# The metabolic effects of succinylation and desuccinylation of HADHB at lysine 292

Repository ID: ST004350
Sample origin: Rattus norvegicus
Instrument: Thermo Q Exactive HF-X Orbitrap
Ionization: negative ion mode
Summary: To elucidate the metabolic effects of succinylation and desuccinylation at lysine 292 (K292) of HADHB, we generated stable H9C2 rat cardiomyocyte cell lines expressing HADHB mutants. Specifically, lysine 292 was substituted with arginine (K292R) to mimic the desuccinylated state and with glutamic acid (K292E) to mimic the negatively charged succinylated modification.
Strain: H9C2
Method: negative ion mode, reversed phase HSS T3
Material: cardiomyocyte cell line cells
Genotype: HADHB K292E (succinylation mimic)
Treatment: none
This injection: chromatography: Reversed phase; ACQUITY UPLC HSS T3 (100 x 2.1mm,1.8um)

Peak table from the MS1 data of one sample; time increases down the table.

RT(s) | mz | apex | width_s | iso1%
288 | 201.9563 | 5.6e5 | 7 | -
288 | 243.1597 | 5.3e5 | 17 | -
288 | 133.0495 | 5.0e5 | 54 | -
288 | 236.0780 | 4.9e5 | 4 | -
288 | 264.1367 | 4.8e5 | 3 | -
288 | 300.0262 | 4.4e5 | 7 | -
289 | 279.1237 | 1.4e6 | 7 | -
289 | 259.1126 | 1.1e6 | 6 | -
289 | 299.0945 | 6.7e5 | 13 | -
290 | 285.0337 | 3.0e6 | 5 | -
290 | 223.0818 | 7.4e5 | 5 | -
290 | 362.0465 | 5.4e5 | 7 | -
290 | 305.0225 | 4.4e5 | 21 | -
290 | 287.1393 | 2.4e6 | 5 | -
290 | 259.1552 | 1.2e6 | 5 | -
290 | 302.5328 | 7.3e5 | 40 | -
290 | 572.2122 | 5.5e5 | 8 | -
290 | 194.9877 | 5.1e5 | 17 | -
290 | 155.1066 | 4.8e5 | 13 | -
290 | 277.0160 | 4.4e5 | 6 | -
291 | 193.0984 | 2.2e6 | 13 | -
291 | 186.1658 | 2.2e6 | 4 | -
291 | 308.9570 | 1.1e6 | 20 | -
291 | 184.1044 | 8.7e5 | 8 | -
291 | 524.9291 | 7.9e5 | 33 | -
291 | 302.1068 | 7.7e5 | 5 | -
291 | 267.1227 | 7.1e5 | 8 | -
291 | 614.2212 | 6.7e5 | 7 | -
291 | 253.2171 | 5.8e5 | 26 | -
291 | 156.8936 | 5.7e5 | 7 | -
291 | 116.0422 | 4.9e5 | 29 | -
292 | 124.1318 | 5.5e6 | 5 | -
292 | 253.1437 | 2.3e6 | 13 | -
292 | 350.1075 | 1.5e6 | 46 | -
292 | 154.0914 | 1.5e6 | 5 | -
292 | 207.1414 | 1.2e6 | 5 | -
292 | 702.2467 | 9.4e5 | 4 | -
292 | 127.1428 | 8.3e5 | 3 | -
292 | 284.1325 | 7.6e5 | 5 | -
292 | 193.0896 | 7.6e5 | 12 | -
292 | 114.0186 | 6.8e5 | 68 | -
292 | 299.1856 | 6.5e5 | 25 | -
292 | 213.1852 | 5.4e5 | 68 | -
292 | 98.9547 | 5.2e5 | 45 | -
293 | 261.9605 | 6.6e5 | 5 | -
293 | 157.0128 | 5.4e5 | 52 | -
293 | 155.8647 | 4.7e5 | 11 | -
293 | 188.1004 | 4.4e5 | 30 | -
293 | 166.0133 | 2.2e6 | 7 | -
293 | 132.0291 | 5.8e5 | 26 | -
293 | 109.0284 | 4.7e5 | 26 | -
293 | 362.1061 | 4.4e5 | 5 | -
294 | 361.0420 | 2.0e6 | 5 | -
294 | 278.1431 | 1.5e6 | 4 | -
294 | 197.0798 | 1.3e6 | 7 | -
294 | 247.0973 | 7.1e5 | 7 | -
294 | 153.0546 | 4.5e5 | 10 | -
295 | 246.1699 | 5.4e6 | 4 | -
295 | 213.1125 | 2.5e6 | 8 | -
295 | 353.0480 | 1.5e6 | 17 | -
295 | 222.1254 | 1.1e6 | 2 | -
295 | 317.1534 | 8.5e5 | 3 | -
295 | 514.1681 | 7.9e5 | 3 | -
295 | 112.9982 | 7.5e5 | 59 | -
295 | 315.2280 | 6.7e5 | 3 | -
295 | 229.0494 | 5.4e5 | 7 | -
295 | 522.2859 | 5.1e5 | 4 | -
295 | 155.0164 | 5.1e5 | 4 | -
296 | 442.1639 | 1.0e6 | 8 | -
296 | 274.2019 | 9.9e5 | 4 | -
296 | 230.1218 | 8.3e5 | 6 | -
296 | 177.0398 | 5.8e5 | 16 | -
296 | 97.0649 | 5.3e5 | 7 | -
296 | 556.2307 | 4.4e6 | 4 | 33
296 | 96.9654 | 1.2e6 | 6 | -
296 | 125.0594 | 8.6e5 | 6 | -
296 | 279.2317 | 4.7e5 | 7 | -
296 | 245.1387 | 4.6e5 | 5 | -
297 | 283.1369 | 1.6e6 | 4 | -
297 | 370.1681 | 1.2e6 | 4 | -
297 | 308.1635 | 9.2e5 | 4 | -
297 | 163.0917 | 8.9e5 | 21 | -
297 | 140.0341 | 4.5e5 | 28 | -
298 | 167.0705 | 1.1e6 | 8 | -
298 | 178.0864 | 9.4e5 | 4 | -
298 | 334.5750 | 5.6e5 | 15 | -
298 | 136.8616 | 4.8e5 | 10 | -
299 | 180.9886 | 5.3e5 | 58 | -
299 | 156.0656 | 4.8e5 | 9 | -
299 | 232.9739 | 2.6e6 | 97 | -
299 | 616.2890 | 1.3e6 | 5 | -
299 | 544.1780 | 1.1e6 | 4 | -
299 | 330.1740 | 8.2e5 | 5 | -
299 | 491.7391 | 7.3e5 | 7 | -
299 | 231.1233 | 6.9e5 | 9 | -
299 | 318.1349 | 5.0e5 | 5 | -
300 | 282.9658 | 1.0e6 | 28 | -
300 | 359.1652 | 5.2e5 | 8 | -
300 | 478.1686 | 4.9e5 | 5 | -
301 | 559.2346 | 9.1e5 | 11 | -
